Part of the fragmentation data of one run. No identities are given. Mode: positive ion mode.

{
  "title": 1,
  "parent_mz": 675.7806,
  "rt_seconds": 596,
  "mz": [653.4253, 563.3665, 505.3218, 490.3000, 461.2773, 447.2823, 432.7620, 432.2593, 409.2579, 403.2381, 389.2412, 380.2329, 371.2312, 345.1972, 319.1659, 233.1711, 175.1292, 117.0884],
  "ab": [478, 358, 509, 873, 404, 1000, 470, 550, 351, 364, 480, 417, 438, 439, 409, 408, 345, 595]
}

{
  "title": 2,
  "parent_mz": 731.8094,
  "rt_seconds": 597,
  "mz": [731.8104, 709.4525, 683.4480, 683.1121, 677.7603, 651.4182, 521.3253, 507.2997, 505.3261, 475.2881, 454.2694, 453.2817, 410.2495, 403.2360, 389.2361, 177.1082, 117.0882, 115.0743],
  "ab": [1000, 10, 14, 13, 11, 10, 11, 11, 11, 11, 10, 10, 11, 12, 11, 10, 12, 14]
}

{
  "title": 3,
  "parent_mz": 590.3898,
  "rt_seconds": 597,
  "mz": [590.3883, 587.6218, 564.3643, 563.3627, 505.3266, 447.2862, 438.2820, 433.2696, 409.2580, 389.2411, 380.2399, 371.2387, 331.2017, 313.1941, 175.1302, 157.1198, 117.0885, 108.0832],
  "ab": [1000, 15, 19, 14, 24, 47, 17, 14, 19, 42, 15, 13, 27, 26, 16, 16, 21, 14]
}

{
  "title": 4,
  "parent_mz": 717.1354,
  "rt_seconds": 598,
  "mz": [717.1339, 715.4526, 714.1147, 669.0978, 668.7680, 668.4371, 668.0998, 511.3198, 475.7895, 468.7905, 463.2799, 446.7747, 417.2567, 388.2363, 352.2071, 347.2013, 133.0845, 117.0892],
  "ab": [1000, 14, 16, 22, 33, 32, 38, 15, 15, 15, 15, 15, 21, 16, 15, 15, 25, 20]
}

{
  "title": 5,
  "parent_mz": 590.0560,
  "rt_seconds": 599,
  "mz": [590.0553, 563.3676, 505.3292, 467.8064, 448.2917, 447.2850, 445.2708, 438.2802, 433.2714, 409.7600, 409.2596, 389.2442, 342.2171, 331.2028, 293.1768, 233.1712, 175.1315, 117.0896],
  "ab": [1000, 21, 20, 9, 21, 40, 17, 10, 9, 9, 13, 37, 9, 19, 9, 10, 9, 15]
}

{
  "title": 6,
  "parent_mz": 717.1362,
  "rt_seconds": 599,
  "mz": [717.1358, 709.4688, 695.4492, 668.7721, 668.4343, 668.1104, 637.4100, 497.3141, 477.2979, 447.2906, 439.2693, 405.2394, 391.2264, 389.2479, 347.1989, 175.1319, 117.0883, 108.0829],
  "ab": [1000, 15, 14, 32, 24, 11, 14, 12, 12, 11, 11, 15, 11, 12, 11, 15, 15, 10]
}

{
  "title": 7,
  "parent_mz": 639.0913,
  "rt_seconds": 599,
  "mz": [639.0881, 621.4078, 564.3673, 563.3683, 505.3304, 482.3062, 477.3060, 447.2873, 424.2687, 390.2461, 389.2451, 380.2417, 347.1970, 331.2027, 157.1195, 157.1011, 108.0841, 87.0428],
  "ab": [1000, 22, 18, 19, 24, 16, 17, 19, 17, 20, 33, 16, 16, 20, 17, 16, 44, 16]
}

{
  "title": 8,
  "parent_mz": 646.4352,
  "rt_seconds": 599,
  "mz": [505.3251, 475.3015, 467.3011, 463.2815, 447.2874, 446.7764, 446.2785, 438.2811, 417.2571, 409.2588, 405.2407, 389.2442, 388.2406, 351.2177, 347.1992, 313.1941, 186.1202, 117.0884],
  "ab": [786, 546, 535, 519, 1000, 577, 932, 672, 715, 518, 578, 977, 566, 519, 564, 666, 535, 634]
}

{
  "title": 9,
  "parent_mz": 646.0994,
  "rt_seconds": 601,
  "mz": [505.3239, 496.3175, 467.2999, 448.2868, 447.2871, 446.2765, 438.2779, 417.2565, 409.2613, 389.2461, 388.2352, 380.2390, 371.2374, 331.2078, 313.1945, 186.1215, 175.1312, 117.0897],
  "ab": [435, 481, 539, 459, 831, 1000, 749, 661, 469, 649, 579, 649, 520, 438, 509, 480, 541, 575]
}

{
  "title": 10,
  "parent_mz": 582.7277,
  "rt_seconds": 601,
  "mz": [563.3658, 505.3266, 496.3209, 467.2961, 447.2840, 438.7836, 438.2787, 409.7674, 409.2584, 390.2495, 389.2457, 380.7390, 380.2392, 371.2338, 351.2167, 313.1924, 175.1302, 117.0883],
  "ab": [289, 534, 575, 470, 1000, 286, 504, 388, 557, 277, 890, 362, 295, 300, 318, 574, 366, 383]
}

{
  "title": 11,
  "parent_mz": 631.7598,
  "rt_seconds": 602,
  "mz": [629.0760, 505.3246, 489.3100, 482.3063, 477.2968, 453.2827, 447.2864, 438.2776, 424.2636, 419.2540, 395.2455, 389.2430, 366.2249, 361.2144, 351.2187, 313.1926, 175.1307, 117.0889],
  "ab": [529, 663, 593, 602, 729, 957, 875, 663, 1000, 575, 883, 860, 727, 526, 515, 712, 604, 542]
}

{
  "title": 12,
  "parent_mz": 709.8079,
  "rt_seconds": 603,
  "mz": [688.1206, 653.7605, 653.4272, 570.3566, 563.3679, 541.3361, 512.3196, 483.2961, 454.2762, 447.2816, 425.2549, 409.2586, 396.2314, 389.2462, 367.2109, 363.1928, 305.1524, 117.0888],
  "ab": [542, 728, 663, 561, 575, 813, 488, 598, 709, 560, 1000, 733, 545, 639, 931, 468, 598, 561]
}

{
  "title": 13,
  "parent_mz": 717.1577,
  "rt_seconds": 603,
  "mz": [717.1574, 711.4572, 679.4685, 621.4261, 563.3842, 541.3500, 512.3331, 505.3450, 483.3134, 454.2840, 447.2989, 438.2945, 425.2658, 409.2722, 389.2556, 363.2025, 173.1005, 117.0921],
  "ab": [1000, 9, 10, 12, 10, 10, 10, 11, 10, 9, 14, 12, 13, 10, 15, 9, 9, 9]
}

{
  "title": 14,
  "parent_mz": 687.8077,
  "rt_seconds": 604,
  "mz": [687.8066, 651.4418, 639.1066, 638.7673, 563.3840, 507.3238, 505.3471, 482.8228, 482.3229, 447.2986, 424.2797, 389.2549, 375.2423, 347.2125, 233.1783, 197.1127, 115.0757, 108.0868],
  "ab": [1000, 12, 15, 15, 13, 11, 11, 13, 14, 14, 15, 17, 11, 11, 15, 11, 13, 26]
}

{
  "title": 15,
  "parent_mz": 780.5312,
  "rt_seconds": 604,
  "mz": [780.5316, 778.0330, 777.5496, 767.5141, 733.4844, 732.4937, 732.1683, 731.8231, 731.4869, 702.4954, 607.4117, 548.8583, 497.3366, 435.2632, 191.1281, 166.0922, 133.0882, 117.0907],
  "ab": [1000, 14, 17, 16, 14, 17, 25, 15, 29, 21, 13, 15, 15, 19, 13, 14, 16, 14]
}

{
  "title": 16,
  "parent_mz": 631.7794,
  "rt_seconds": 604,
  "mz": [535.3495, 505.3382, 477.3086, 460.3062, 453.3034, 447.3004, 438.2950, 431.2886, 424.2796, 419.2695, 409.2680, 389.2574, 380.2534, 361.2277, 331.2123, 186.1260, 175.1350, 117.0925],
  "ab": [600, 511, 589, 618, 845, 791, 777, 543, 930, 970, 805, 1000, 625, 489, 559, 657, 518, 739]
}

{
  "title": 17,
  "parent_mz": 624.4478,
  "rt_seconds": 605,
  "mz": [624.4486, 622.0535, 621.4428, 607.4261, 549.3840, 540.0273, 505.3556, 491.3412, 456.0044, 447.3105, 438.3129, 433.2967, 409.2821, 402.2799, 389.2673, 375.2541, 313.2108, 117.0971],
  "ab": [1000, 174, 21, 13, 12, 38, 13, 12, 14, 17, 15, 16, 16, 12, 23, 13, 12, 14]
}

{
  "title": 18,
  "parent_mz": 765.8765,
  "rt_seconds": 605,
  "mz": [765.8779, 717.8443, 717.5058, 717.1735, 716.8387, 702.5057, 548.3815, 519.3572, 491.3304, 468.3186, 461.3101, 460.3212, 453.3103, 439.3006, 410.2721, 359.2357, 177.1207, 133.0896],
  "ab": [1000, 24, 36, 33, 25, 18, 14, 16, 18, 17, 16, 16, 19, 17, 22, 18, 18, 17]
}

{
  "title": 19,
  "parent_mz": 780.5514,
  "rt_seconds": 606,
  "mz": [780.5518, 778.8837, 737.5173, 736.8626, 736.5119, 732.1920, 731.8469, 731.5119, 726.1833, 702.4850, 687.8393, 527.3625, 520.3427, 482.8308, 476.8138, 432.2863, 177.1183, 89.0613],
  "ab": [1000, 16, 17, 20, 28, 18, 20, 24, 22, 17, 22, 16, 16, 16, 16, 19, 17, 16]
}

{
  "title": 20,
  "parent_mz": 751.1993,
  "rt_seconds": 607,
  "mz": [751.1993, 749.5477, 703.8275, 703.5012, 703.1719, 702.8266, 702.4977, 702.1643, 695.4741, 555.8873, 475.3201, 460.3228, 446.8042, 446.3044, 417.2805, 389.2670, 233.1860, 151.0917],
  "ab": [1000, 14, 16, 15, 18, 41, 46, 18, 21, 13, 13, 13, 15, 14, 14, 15, 21, 20]
}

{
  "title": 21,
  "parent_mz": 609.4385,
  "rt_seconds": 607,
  "mz": [609.4354, 563.3988, 505.3541, 467.8245, 467.3291, 448.3097, 447.3082, 438.3032, 409.2787, 390.2728, 389.2677, 380.2622, 351.2398, 331.2227, 329.2078, 313.2101, 175.1417, 117.0953],
  "ab": [1000, 26, 34, 14, 18, 11, 35, 20, 17, 11, 22, 18, 12, 14, 11, 16, 13, 23]
}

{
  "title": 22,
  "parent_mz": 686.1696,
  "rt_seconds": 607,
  "mz": [683.4861, 683.1423, 682.8105, 682.4764, 681.4697, 679.4856, 621.4428, 526.3631, 505.3529, 497.3360, 468.3204, 467.3264, 447.3104, 439.2966, 409.2816, 389.2659, 381.2516, 117.0952],
  "ab": [604, 522, 662, 692, 524, 545, 458, 354, 529, 417, 448, 405, 1000, 512, 400, 498, 425, 791]
}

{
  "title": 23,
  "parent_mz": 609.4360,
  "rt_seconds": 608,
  "mz": [609.4355, 564.3986, 563.3963, 505.3556, 447.3080, 438.3073, 409.7765, 409.2818, 390.2744, 389.2682, 380.2592, 371.2509, 351.7406, 331.2198, 313.2091, 186.1327, 117.0962, 99.0802],
  "ab": [1000, 9, 18, 13, 28, 13, 9, 16, 9, 26, 15, 8, 9, 11, 18, 15, 14, 8]
}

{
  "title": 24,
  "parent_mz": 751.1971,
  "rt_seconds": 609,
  "mz": [751.1976, 747.5318, 737.5188, 703.5013, 702.8312, 702.4939, 697.4717, 621.4321, 563.3911, 548.3690, 535.3745, 490.3290, 489.3315, 453.8055, 446.3058, 403.2625, 389.2644, 117.0958],
  "ab": [1000, 10, 11, 10, 20, 26, 13, 11, 13, 11, 10, 13, 11, 10, 10, 9, 11, 22]
}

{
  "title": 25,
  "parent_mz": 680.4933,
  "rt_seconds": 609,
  "mz": [658.4664, 658.1316, 554.3868, 497.8358, 497.3394, 468.3158, 447.3115, 439.2938, 438.3033, 410.2722, 409.2772, 391.2456, 389.2648, 380.2583, 352.2338, 275.1549, 175.1389, 117.0960],
  "ab": [662, 517, 579, 537, 567, 1000, 806, 955, 604, 449, 582, 628, 601, 692, 501, 514, 670, 455]
}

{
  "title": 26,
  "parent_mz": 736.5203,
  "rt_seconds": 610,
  "mz": [736.5197, 688.4909, 688.1558, 687.8188, 687.4841, 682.1334, 579.4035, 511.3528, 482.3329, 463.3037, 453.3126, 424.2886, 395.2631, 381.2492, 352.2275, 117.0948, 99.0835, 89.0643],
  "ab": [1000, 17, 18, 32, 12, 13, 11, 10, 10, 11, 16, 13, 11, 14, 11, 21, 14, 10]
}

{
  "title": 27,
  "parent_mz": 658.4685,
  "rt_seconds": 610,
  "mz": [658.4690, 651.4506, 563.3977, 505.3492, 467.3197, 453.8098, 453.3087, 447.3057, 424.2872, 409.2773, 395.2612, 389.2653, 380.2578, 361.2327, 331.2216, 255.1706, 233.1837, 108.0890],
  "ab": [1000, 11, 15, 16, 10, 14, 11, 31, 12, 13, 11, 18, 15, 13, 13, 11, 10, 16]
}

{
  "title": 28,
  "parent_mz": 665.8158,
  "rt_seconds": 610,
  "mz": [533.3643, 505.3525, 504.3456, 475.3233, 463.3025, 447.3073, 446.2987, 417.2796, 409.2813, 405.2580, 389.2640, 388.2554, 380.2613, 347.2174, 330.2121, 313.2086, 191.1365, 133.0916],
  "ab": [573, 786, 601, 521, 541, 1000, 968, 977, 603, 709, 805, 867, 701, 603, 677, 571, 520, 582]
}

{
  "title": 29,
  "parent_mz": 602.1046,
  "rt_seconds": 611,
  "mz": [505.3563, 496.3479, 467.8321, 467.3238, 447.3087, 438.8010, 438.3014, 409.7812, 409.2815, 389.2648, 380.2590, 371.2536, 351.2388, 331.2213, 313.2095, 186.1306, 175.1377, 117.0955],
  "ab": [349, 332, 354, 576, 1000, 337, 834, 350, 622, 986, 425, 339, 559, 394, 341, 341, 363, 797]
}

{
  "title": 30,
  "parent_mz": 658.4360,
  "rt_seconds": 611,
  "mz": [658.4354, 621.4084, 593.3759, 505.3261, 482.3048, 453.2837, 447.2855, 438.2774, 424.7665, 419.2599, 395.2429, 389.2448, 366.2258, 361.2156, 313.1929, 233.1692, 175.1324, 117.0892],
  "ab": [1000, 15, 10, 15, 13, 18, 19, 12, 9, 12, 10, 15, 9, 10, 10, 11, 10, 13]
}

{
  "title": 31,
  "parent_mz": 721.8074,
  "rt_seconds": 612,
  "mz": [721.8077, 719.4603, 710.4596, 673.4483, 673.1087, 672.7783, 637.4106, 563.3629, 535.3394, 475.2948, 463.2804, 453.2820, 446.2755, 361.2187, 359.2166, 347.1995, 117.0885, 115.0729],
  "ab": [1000, 14, 13, 31, 35, 22, 13, 11, 14, 19, 13, 12, 11, 10, 12, 11, 18, 11]
}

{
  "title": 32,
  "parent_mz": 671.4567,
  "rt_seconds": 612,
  "mz": [668.7728, 668.1000, 667.7681, 637.4056, 621.4133, 563.3682, 505.3244, 504.3157, 475.2959, 447.2854, 446.2815, 417.2579, 405.2403, 389.2438, 388.2361, 371.2370, 313.1960, 233.1720],
  "ab": [362, 875, 746, 619, 409, 434, 479, 443, 753, 1000, 616, 633, 412, 492, 449, 424, 544, 413]
}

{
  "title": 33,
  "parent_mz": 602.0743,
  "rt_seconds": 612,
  "mz": [583.3788, 505.3262, 496.3228, 467.7991, 467.3016, 447.2841, 438.7854, 438.2792, 409.7594, 409.2589, 389.2441, 380.7430, 380.2356, 371.2361, 342.2136, 331.2052, 313.1937, 117.0882],
  "ab": [306, 492, 323, 448, 339, 606, 246, 655, 294, 654, 1000, 333, 738, 418, 285, 290, 386, 497]
}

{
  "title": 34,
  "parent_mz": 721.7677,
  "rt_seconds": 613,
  "mz": [721.7681, 711.4079, 681.3926, 679.4152, 673.4081, 673.0712, 672.7347, 651.3874, 621.3759, 548.3202, 535.3088, 519.2968, 490.7804, 403.2205, 389.2194, 380.2181, 133.0785, 115.0680],
  "ab": [1000, 8, 8, 8, 16, 16, 13, 9, 10, 8, 8, 8, 8, 9, 10, 8, 9, 8]
}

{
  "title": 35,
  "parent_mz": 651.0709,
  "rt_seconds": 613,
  "mz": [569.3331, 511.2958, 482.2808, 453.7668, 453.2618, 448.2672, 447.2621, 438.2567, 424.2448, 419.2300, 409.7395, 409.2413, 395.2215, 389.2242, 380.2173, 366.2027, 361.1929, 313.1767],
  "ab": [462, 640, 657, 674, 997, 473, 712, 1000, 917, 865, 562, 858, 808, 794, 729, 725, 499, 602]
}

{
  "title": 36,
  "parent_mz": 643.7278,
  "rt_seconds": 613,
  "mz": [643.7235, 642.1353, 621.3778, 563.3351, 505.2970, 467.2679, 447.2615, 438.2568, 431.2510, 409.2390, 402.2248, 389.2227, 375.2104, 299.1659, 186.1094, 175.1212, 115.0657, 108.0778],
  "ab": [1000, 20, 18, 20, 25, 22, 39, 33, 26, 26, 18, 25, 18, 22, 21, 32, 19, 27]
}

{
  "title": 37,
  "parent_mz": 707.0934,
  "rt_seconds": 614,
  "mz": [707.0928, 704.4048, 659.0656, 658.7343, 658.3969, 658.0647, 594.3447, 511.2927, 477.2680, 475.2682, 463.2520, 453.7584, 438.7596, 431.2532, 419.2325, 157.1160, 117.0831, 115.0665],
  "ab": [1000, 17, 14, 41, 37, 33, 14, 15, 16, 19, 15, 21, 17, 17, 23, 13, 23, 15]
}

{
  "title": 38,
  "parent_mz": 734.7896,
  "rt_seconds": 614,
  "mz": [732.0983, 731.7643, 731.4323, 731.1004, 679.4105, 621.3774, 563.3376, 505.2954, 483.7732, 483.2737, 454.2487, 447.2596, 425.2306, 396.7166, 396.2100, 389.2232, 380.2142, 313.1743],
  "ab": [398, 636, 1000, 887, 397, 410, 279, 360, 279, 345, 317, 535, 441, 282, 400, 450, 311, 280]
}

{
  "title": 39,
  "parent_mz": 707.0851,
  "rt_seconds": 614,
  "mz": [707.0849, 658.7267, 658.3867, 658.0589, 535.2961, 505.2885, 497.2761, 468.2560, 453.2525, 447.2579, 439.2376, 431.2352, 419.2241, 409.2297, 389.2191, 175.1184, 117.0810, 108.0761],
  "ab": [1000, 18, 28, 17, 12, 11, 9, 9, 9, 15, 11, 9, 10, 10, 10, 10, 16, 14]
}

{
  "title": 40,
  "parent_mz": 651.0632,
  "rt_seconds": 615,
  "mz": [649.3727, 598.3459, 511.7896, 505.2890, 482.2751, 477.2646, 467.2664, 453.2529, 447.2567, 431.2407, 424.2399, 419.2253, 395.7137, 395.2190, 389.2178, 380.7161, 197.0984, 117.0805],
  "ab": [639, 506, 569, 510, 1000, 769, 631, 787, 610, 513, 695, 869, 510, 643, 581, 588, 498, 518]
}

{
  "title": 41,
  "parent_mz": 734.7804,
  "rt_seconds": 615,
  "mz": [732.4208, 732.0955, 731.7548, 731.4227, 731.0896, 692.7472, 621.3697, 563.3340, 541.2952, 512.2753, 505.2924, 483.2690, 467.2708, 447.2567, 433.2369, 425.2209, 396.2031, 313.1729],
  "ab": [352, 247, 679, 487, 1000, 244, 260, 239, 260, 281, 335, 309, 277, 502, 262, 382, 251, 308]
}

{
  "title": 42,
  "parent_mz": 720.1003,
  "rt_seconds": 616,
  "mz": [717.4130, 717.0767, 716.7388, 716.4089, 621.3584, 563.3223, 548.3010, 505.2848, 490.7693, 490.2684, 461.2495, 447.2527, 438.2504, 432.2279, 409.2262, 389.2161, 377.1797, 175.1177],
  "ab": [330, 1000, 947, 955, 455, 344, 302, 408, 366, 370, 417, 563, 298, 282, 276, 345, 273, 334]
}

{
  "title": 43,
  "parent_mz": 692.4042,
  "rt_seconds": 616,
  "mz": [692.4043, 689.7369, 644.3812, 644.0434, 643.7117, 643.3816, 563.3177, 504.2792, 489.2686, 463.2382, 447.2542, 417.2290, 402.2215, 389.2117, 375.2035, 197.0960, 175.1150, 117.0807],
  "ab": [1000, 17, 30, 36, 35, 25, 18, 14, 17, 19, 26, 14, 16, 25, 17, 17, 24, 19]
}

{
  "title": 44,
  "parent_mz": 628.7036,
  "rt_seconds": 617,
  "mz": [628.7025, 622.3641, 564.3280, 563.3255, 506.2916, 505.2837, 467.7601, 467.2613, 447.2510, 438.2482, 389.2189, 351.1912, 331.1767, 255.1330, 233.1544, 117.0795, 108.0731, 101.0858],
  "ab": [1000, 24, 19, 32, 35, 23, 21, 32, 28, 22, 36, 24, 23, 19, 20, 34, 30, 19]
}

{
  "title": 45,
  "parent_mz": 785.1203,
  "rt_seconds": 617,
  "mz": [785.1192, 737.4236, 737.0918, 736.7667, 736.4253, 736.0964, 722.0727, 721.7505, 721.4068, 709.3879, 707.4109, 707.0765, 692.0831, 475.7619, 475.2575, 439.2383, 424.2350, 108.0781],
  "ab": [1000, 36, 25, 50, 58, 40, 32, 33, 19, 19, 24, 31, 29, 20, 23, 28, 21, 21]
}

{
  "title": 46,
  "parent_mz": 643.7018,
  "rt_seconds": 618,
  "mz": [643.7017, 642.1019, 641.8548, 607.3401, 563.3122, 549.3015, 491.2659, 460.7521, 460.2524, 447.2437, 433.2318, 431.2305, 402.2181, 389.2122, 380.2024, 375.1947, 373.1986, 117.0781],
  "ab": [1000, 24, 22, 10, 8, 8, 8, 8, 9, 17, 10, 14, 11, 8, 8, 12, 8, 9]
}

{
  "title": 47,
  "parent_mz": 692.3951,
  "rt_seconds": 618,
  "mz": [692.3947, 644.0370, 643.7053, 643.3728, 621.3508, 563.3175, 533.2919, 505.2803, 496.2716, 475.2538, 467.2602, 447.2464, 446.7405, 446.2389, 405.2034, 389.2100, 175.1146, 117.0784],
  "ab": [1000, 17, 11, 11, 11, 10, 11, 17, 9, 20, 10, 11, 10, 9, 15, 13, 11, 13]
}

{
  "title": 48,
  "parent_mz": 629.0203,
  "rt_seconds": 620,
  "mz": [629.0197, 627.3357, 621.3468, 563.3146, 505.2745, 503.2588, 496.2724, 467.2551, 447.2392, 438.7398, 438.2357, 409.2201, 389.2057, 380.1976, 371.1971, 331.1676, 313.1615, 117.0771],
  "ab": [1000, 8, 18, 18, 14, 9, 8, 20, 31, 8, 14, 12, 30, 15, 14, 9, 15, 12]
}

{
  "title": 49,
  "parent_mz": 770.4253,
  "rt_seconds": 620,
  "mz": [770.4270, 723.3743, 723.0782, 722.3960, 722.0622, 721.7303, 721.3982, 706.7242, 692.3993, 692.0582, 651.3594, 534.2715, 518.2654, 512.2563, 496.2707, 432.2180, 180.0867, 133.0674],
  "ab": [1000, 18, 17, 16, 27, 34, 26, 26, 20, 20, 16, 17, 16, 18, 17, 19, 16, 22]
}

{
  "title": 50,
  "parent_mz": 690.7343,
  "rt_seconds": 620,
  "mz": [687.7087, 687.3807, 679.3841, 643.6898, 643.3561, 505.2732, 504.2661, 463.2308, 447.2405, 446.2318, 417.2164, 409.2140, 389.2024, 388.1976, 380.2009, 351.1839, 347.1623, 117.0780],
  "ab": [645, 765, 553, 998, 1000, 637, 654, 571, 924, 670, 630, 704, 817, 687, 512, 537, 528, 528]
}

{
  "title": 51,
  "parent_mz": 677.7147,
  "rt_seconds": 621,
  "mz": [677.7138, 675.1123, 674.8637, 651.3541, 563.3071, 505.2755, 482.2534, 467.2553, 453.7440, 453.2380, 429.2339, 424.2260, 409.2264, 395.7104, 389.2051, 313.1619, 117.0770, 115.0621],
  "ab": [1000, 20, 17, 12, 13, 14, 11, 10, 14, 12, 10, 16, 13, 10, 17, 12, 15, 11]
}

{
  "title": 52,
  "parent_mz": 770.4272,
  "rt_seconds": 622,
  "mz": [770.4271, 727.0779, 726.4155, 722.0770, 721.7299, 721.3983, 692.7184, 692.3895, 677.3743, 534.7715, 447.2313, 438.2369, 431.2219, 425.2086, 410.2178, 409.2246, 402.2056, 360.1676],
  "ab": [1000, 15, 14, 19, 16, 16, 15, 14, 14, 13, 19, 15, 18, 19, 14, 18, 13, 13]
}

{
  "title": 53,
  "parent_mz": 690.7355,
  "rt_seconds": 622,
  "mz": [687.7119, 687.0412, 643.3604, 637.3416, 621.3452, 505.2739, 475.2467, 467.2545, 447.2385, 438.2377, 409.2153, 405.2009, 389.2042, 388.6958, 388.1986, 380.2003, 347.1622, 313.1598],
  "ab": [633, 569, 696, 692, 738, 678, 652, 607, 1000, 955, 555, 636, 854, 576, 559, 576, 568, 578]
}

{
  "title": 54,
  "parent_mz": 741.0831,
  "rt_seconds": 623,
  "mz": [741.0835, 739.4158, 738.4188, 700.3997, 693.3892, 693.0585, 692.7204, 692.3896, 692.0551, 677.7106, 628.6832, 518.2833, 461.2379, 446.7329, 446.2427, 424.7253, 175.1150, 115.0630],
  "ab": [1000, 15, 17, 15, 20, 38, 56, 59, 38, 15, 13, 20, 21, 16, 17, 14, 13, 17]
}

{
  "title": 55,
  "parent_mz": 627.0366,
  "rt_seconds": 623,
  "mz": [621.3510, 564.3183, 563.3152, 525.2947, 505.2808, 503.2593, 496.7767, 447.2435, 438.2404, 409.7198, 409.2198, 389.2093, 380.2045, 371.1974, 331.1745, 313.1636, 233.1487, 175.1149],
  "ab": [505, 212, 696, 211, 278, 211, 245, 1000, 255, 258, 526, 784, 358, 339, 304, 283, 281, 234]
}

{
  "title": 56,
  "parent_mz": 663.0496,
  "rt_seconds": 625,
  "mz": [663.0478, 563.3206, 505.2830, 496.2722, 491.2691, 447.2495, 438.7460, 429.2425, 409.2312, 389.2111, 375.1967, 361.1845, 344.1792, 313.1612, 175.1132, 157.1070, 117.0791, 108.0734],
  "ab": [1000, 24, 30, 24, 17, 23, 18, 17, 16, 21, 16, 16, 17, 18, 27, 19, 18, 33]
}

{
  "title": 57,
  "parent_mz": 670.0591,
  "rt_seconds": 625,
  "mz": [569.3110, 511.7844, 505.2786, 482.2592, 467.2574, 453.2429, 438.2419, 424.2262, 419.2173, 409.2243, 395.2096, 389.2069, 380.7060, 380.2057, 371.1973, 361.1822, 175.1135, 117.0789],
  "ab": [737, 584, 1000, 915, 613, 748, 627, 822, 575, 644, 870, 884, 565, 759, 793, 666, 631, 616]
}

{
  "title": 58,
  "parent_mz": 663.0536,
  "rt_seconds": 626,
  "mz": [663.0533, 621.3563, 607.3434, 518.2894, 505.2852, 496.2832, 491.2751, 447.2505, 438.2515, 433.2384, 431.7346, 431.2416, 402.2262, 233.1534, 186.1072, 117.0810, 115.0655, 87.0362],
  "ab": [1000, 10, 9, 11, 9, 11, 11, 14, 10, 16, 11, 13, 13, 12, 14, 19, 10, 11]
}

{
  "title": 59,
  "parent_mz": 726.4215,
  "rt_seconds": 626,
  "mz": [726.4213, 707.0864, 678.3929, 678.0571, 677.7218, 677.3875, 563.3224, 505.2867, 497.2771, 475.2559, 468.2526, 439.2379, 433.2353, 431.2375, 424.2347, 410.2207, 117.0784, 115.0662],
  "ab": [1000, 15, 22, 48, 59, 28, 18, 15, 15, 18, 16, 14, 17, 16, 15, 14, 21, 19]
}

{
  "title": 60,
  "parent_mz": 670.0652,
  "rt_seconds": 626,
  "mz": [667.6215, 576.3334, 535.2926, 505.2847, 489.2856, 482.2686, 477.2564, 453.7480, 453.2531, 447.2481, 438.2443, 424.7301, 424.2294, 419.2194, 395.7155, 395.2115, 389.2132, 366.1973],
  "ab": [571, 468, 435, 841, 481, 520, 514, 495, 1000, 770, 685, 571, 830, 537, 448, 491, 559, 469]
}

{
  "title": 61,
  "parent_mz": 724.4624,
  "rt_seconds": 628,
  "mz": [721.7695, 721.4389, 721.1125, 720.7648, 678.4147, 678.0873, 677.7534, 677.4202, 563.3401, 526.3046, 505.3075, 447.2688, 439.2539, 410.2348, 389.2277, 186.1127, 117.0833, 115.0694],
  "ab": [456, 561, 404, 436, 422, 423, 1000, 419, 286, 492, 510, 335, 298, 305, 393, 277, 384, 287]
}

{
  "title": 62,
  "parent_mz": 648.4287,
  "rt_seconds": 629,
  "mz": [648.4283, 645.6550, 628.7355, 621.4101, 563.3630, 525.3447, 505.3250, 496.3137, 467.2955, 447.2827, 429.2767, 409.2600, 390.2457, 389.2426, 380.2344, 371.2325, 331.2028, 175.1304],
  "ab": [1000, 17, 13, 14, 27, 15, 20, 15, 24, 36, 12, 21, 17, 16, 24, 18, 14, 13]
}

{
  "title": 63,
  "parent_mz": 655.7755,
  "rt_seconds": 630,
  "mz": [491.3099, 489.3094, 467.7998, 467.2993, 447.2873, 438.7787, 438.2812, 433.2686, 431.2709, 409.7613, 409.2578, 402.2523, 389.2455, 375.2331, 373.2309, 344.2106, 313.1905, 117.0865],
  "ab": [526, 781, 567, 1000, 690, 545, 624, 649, 841, 501, 916, 991, 880, 703, 508, 485, 727, 750]
}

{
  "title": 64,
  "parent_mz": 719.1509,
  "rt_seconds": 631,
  "mz": [717.1314, 697.7820, 697.4651, 697.1273, 696.7948, 663.4387, 663.1063, 662.7741, 555.3555, 526.3318, 497.3116, 468.2917, 438.2813, 410.2536, 391.2249, 389.2441, 381.2209, 373.2321],
  "ab": [384, 414, 443, 526, 499, 637, 1000, 829, 388, 434, 565, 687, 407, 380, 415, 506, 387, 399]
}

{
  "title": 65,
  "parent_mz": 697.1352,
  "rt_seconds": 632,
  "mz": [697.1348, 649.1114, 648.7717, 648.4390, 648.0978, 621.4163, 535.3394, 511.3318, 505.3307, 496.8281, 467.8033, 453.2880, 447.2891, 424.2692, 419.2586, 402.2489, 395.2457, 389.2455],
  "ab": [1000, 20, 33, 40, 18, 13, 13, 13, 14, 14, 15, 16, 14, 14, 13, 14, 16, 22]
}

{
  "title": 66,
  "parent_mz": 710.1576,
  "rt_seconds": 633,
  "mz": [707.1367, 706.4675, 679.4531, 663.4447, 663.1146, 662.7783, 637.4099, 563.3722, 562.3681, 505.3299, 504.8289, 475.8011, 475.2961, 447.2883, 446.2824, 409.2650, 389.2470, 359.2177],
  "ab": [1000, 381, 618, 740, 717, 725, 446, 450, 361, 413, 667, 361, 533, 652, 400, 494, 504, 552]
}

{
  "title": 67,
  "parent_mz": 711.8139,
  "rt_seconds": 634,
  "mz": [711.8148, 695.4543, 663.4478, 621.4199, 563.3739, 475.3047, 467.8136, 447.2915, 446.2847, 438.2865, 417.7697, 417.2625, 409.2673, 405.2461, 389.2494, 380.2475, 175.1335, 165.1035],
  "ab": [1000, 6, 10, 8, 15, 11, 9, 13, 11, 7, 7, 7, 7, 7, 12, 10, 8, 8]
}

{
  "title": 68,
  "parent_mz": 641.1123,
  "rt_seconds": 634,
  "mz": [563.3776, 525.3472, 505.3323, 496.8312, 496.3286, 467.8113, 467.3078, 447.2923, 438.7890, 438.2861, 409.7684, 409.2643, 389.2505, 380.2438, 371.2367, 351.2230, 313.1975, 117.0911],
  "ab": [326, 368, 336, 342, 399, 374, 887, 995, 381, 722, 500, 708, 1000, 333, 336, 483, 339, 574]
}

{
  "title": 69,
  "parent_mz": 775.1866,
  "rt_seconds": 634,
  "mz": [775.1867, 727.1572, 726.8217, 726.4884, 726.1621, 711.8085, 697.1340, 696.7968, 648.4412, 628.4260, 621.4129, 541.3531, 540.8470, 512.3209, 511.3193, 454.2700, 446.2778, 402.2430],
  "ab": [1000, 29, 37, 59, 34, 16, 17, 22, 30, 20, 18, 17, 16, 16, 21, 21, 17, 16]
}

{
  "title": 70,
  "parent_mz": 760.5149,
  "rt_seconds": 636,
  "mz": [760.5159, 741.1585, 737.5047, 712.4872, 712.1499, 711.8156, 711.4860, 696.8066, 665.4383, 648.4498, 648.1012, 621.4186, 475.2979, 446.7942, 417.7676, 395.2463, 347.2057, 233.1732],
  "ab": [1000, 17, 20, 33, 65, 58, 74, 29, 16, 26, 28, 15, 19, 17, 17, 16, 15, 20]
}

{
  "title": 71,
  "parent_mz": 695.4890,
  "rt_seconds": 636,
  "mz": [693.4543, 651.4303, 649.1082, 648.7781, 648.4442, 648.1082, 621.4197, 563.3790, 535.3521, 505.3384, 482.8179, 482.3097, 467.3118, 453.2928, 447.2951, 438.2933, 395.2485, 361.2203],
  "ab": [315, 273, 265, 630, 1000, 875, 344, 280, 260, 299, 252, 240, 248, 320, 387, 314, 290, 237]
}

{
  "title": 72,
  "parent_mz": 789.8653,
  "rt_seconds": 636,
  "mz": [789.8679, 746.5085, 746.1710, 745.8474, 745.5054, 737.5047, 730.8195, 711.8156, 697.1458, 696.8070, 679.4566, 677.4772, 648.4358, 563.3705, 534.8347, 467.3098, 447.2922, 195.1116],
  "ab": [1000, 52, 70, 46, 89, 22, 25, 26, 67, 64, 37, 22, 25, 24, 24, 27, 30, 35]
}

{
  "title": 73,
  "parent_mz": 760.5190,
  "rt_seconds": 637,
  "mz": [760.5206, 737.5101, 712.4866, 712.1519, 711.8260, 711.4871, 697.4827, 697.1444, 696.8099, 682.4568, 621.4177, 563.3787, 519.8385, 490.3193, 424.7761, 410.2680, 388.2432, 342.2226],
  "ab": [1000, 12, 19, 36, 30, 19, 13, 15, 13, 12, 15, 12, 13, 14, 12, 15, 12, 12]
}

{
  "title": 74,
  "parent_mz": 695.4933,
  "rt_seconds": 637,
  "mz": [693.4639, 693.2112, 692.9673, 649.1072, 648.7814, 648.4464, 648.1136, 505.3381, 482.3156, 467.3119, 453.2932, 447.2974, 438.7939, 424.2771, 419.2659, 409.2719, 389.2518, 117.0923],
  "ab": [481, 291, 307, 259, 497, 705, 1000, 241, 378, 298, 302, 279, 234, 432, 244, 435, 367, 244]
}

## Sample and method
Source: Mus musculus
Acquired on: maXis
Sample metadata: treatment stage: Treatment; material: feces; treatment: 2FL in drinking water; time: day of treatment: d4; method: C18 reverse phase, positive ESI LC-MS/MS
